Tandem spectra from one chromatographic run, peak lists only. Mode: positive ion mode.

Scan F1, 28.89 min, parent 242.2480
57.0786	19
71.0952	8
99.0725	10
103.0693	44
117.1355	19
121.1605	6
135.1709	9
142.0614	6
144.9711	8
153.0126	12
169.0616	6
172.2115	12
177.2168	16
182.1723	6
183.2097	15
184.2114	7
200.0902	6
206.2083	7
214.2079	6
224.2594	63
225.2723	100
226.2423	15

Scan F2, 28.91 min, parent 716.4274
184.0452	7
191.1647	15
207.1072	57
285.1641	9
314.3374	6
408.6864	5
410.1727	100
452.4233	5
454.1240	7
508.1895	12
510.4772	5
546.8802	8
548.1976	55
595.2816	5
604.3286	13
631.1866	5
632.3152	8
657.4557	9
660.4107	33
672.4797	7
698.5923	12
699.5085	25

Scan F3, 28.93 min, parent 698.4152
191.0717	3
283.2506	2
324.3163	1
327.2463	1
369.4534	2
452.3141	22
504.4249	1
508.2172	29
547.4600	1
551.3475	1
579.0770	1
586.2740	12
600.6283	5
613.5372	2
639.3483	3
640.5143	2
642.3364	100
653.4310	5
654.4459	2
672.1920	2
680.3640	4
681.5400	8

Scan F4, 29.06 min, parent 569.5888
128.9534	3
200.2162	2
284.2950	57
285.2984	100
286.3015	50
353.0596	2
491.1976	2
494.0984	2
550.4127	2

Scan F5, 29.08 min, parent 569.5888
284.2711	51
285.2553	100
286.2408	52

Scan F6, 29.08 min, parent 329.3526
98.9840	89
104.9562	7
110.9245	8
128.9533	21
156.1431	9
174.9919	24
176.9893	12
209.0961	14
222.7496	8
226.8871	16
255.1210	18
299.3132	29
301.3296	100
311.3137	36
313.1519	9

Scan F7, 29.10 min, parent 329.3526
123.0664	6
134.9603	12
137.0322	9
149.0898	6
174.8358	13
177.0904	5
189.1313	16
203.2042	8
205.2101	5
209.2436	8
215.2489	8
231.2703	8
233.2836	7
245.1762	16
251.1463	42
253.1123	73
254.2562	8
255.2288	11
257.3111	11
259.2663	10
269.1489	14
311.3332	100

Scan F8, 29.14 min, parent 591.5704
183.9952	7
291.2882	3
306.3452	51
307.2786	100
308.3492	55
384.0584	3
449.9469	2
503.3239	4
506.2768	3
507.2999	4
513.5609	3
517.4706	2
529.2974	3
531.5598	7
533.5410	7
534.4528	3
547.8976	8
554.5478	4
556.5273	3
561.5026	2
573.6212	17
574.4780	15

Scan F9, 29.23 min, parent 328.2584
174.9237	2
197.9828	1
209.2333	1
216.9660	1
246.9404	1
250.9720	6
251.9364	3
253.0250	10
255.1872	2
267.2388	3
273.0790	2
282.3521	3
283.1263	3
286.1141	1
287.1119	2
293.2494	3
298.3178	9
300.2622	99
310.2661	55
311.3065	11
312.2098	2
328.2552	100

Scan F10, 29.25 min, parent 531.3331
264.0155	12
317.1699	12
341.3364	13
388.0590	19
435.5302	16
443.2519	25
446.6836	16
469.5338	17
471.3470	16
472.4805	16
473.3811	32
475.3755	21
483.4296	17
485.1588	31
487.3311	14
488.2212	13
489.5574	50
495.4254	17
497.5896	19
513.4855	100
514.4152	63
523.0396	30

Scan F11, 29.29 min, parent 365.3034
96.9851	10
109.0840	8
111.0717	7
123.1118	8
135.1113	6
163.2097	4
177.1774	4
191.1726	7
249.2641	5
251.2238	5
253.0548	4
267.3239	6
297.2312	14
305.2198	6
308.3165	5
309.3185	4
319.3433	7
329.3810	18
333.4027	5
347.3115	100
348.2621	17
349.2651	5

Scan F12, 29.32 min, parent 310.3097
81.0219	3
97.1136	5
109.1042	4
111.0810	3
123.0142	3
124.1641	2
128.1410	2
141.9964	7
156.1727	5
177.1330	3
181.2168	2
184.1626	5
198.2386	4
212.2338	9
237.1504	2
240.2672	11
247.2422	4
251.2177	3
268.2975	2
292.2829	25
293.2905	100
294.0460	3

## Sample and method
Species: Homo sapiens
MS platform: LTQ Orbitrap Velos
Study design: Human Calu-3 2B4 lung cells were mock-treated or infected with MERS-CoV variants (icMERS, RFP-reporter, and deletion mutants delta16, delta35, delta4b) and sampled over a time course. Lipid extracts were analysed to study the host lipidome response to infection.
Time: 18 hours
Method: lipidomics, positive mode
Treatment: mock infection
Material: Calu-3 2B4 cells
Study: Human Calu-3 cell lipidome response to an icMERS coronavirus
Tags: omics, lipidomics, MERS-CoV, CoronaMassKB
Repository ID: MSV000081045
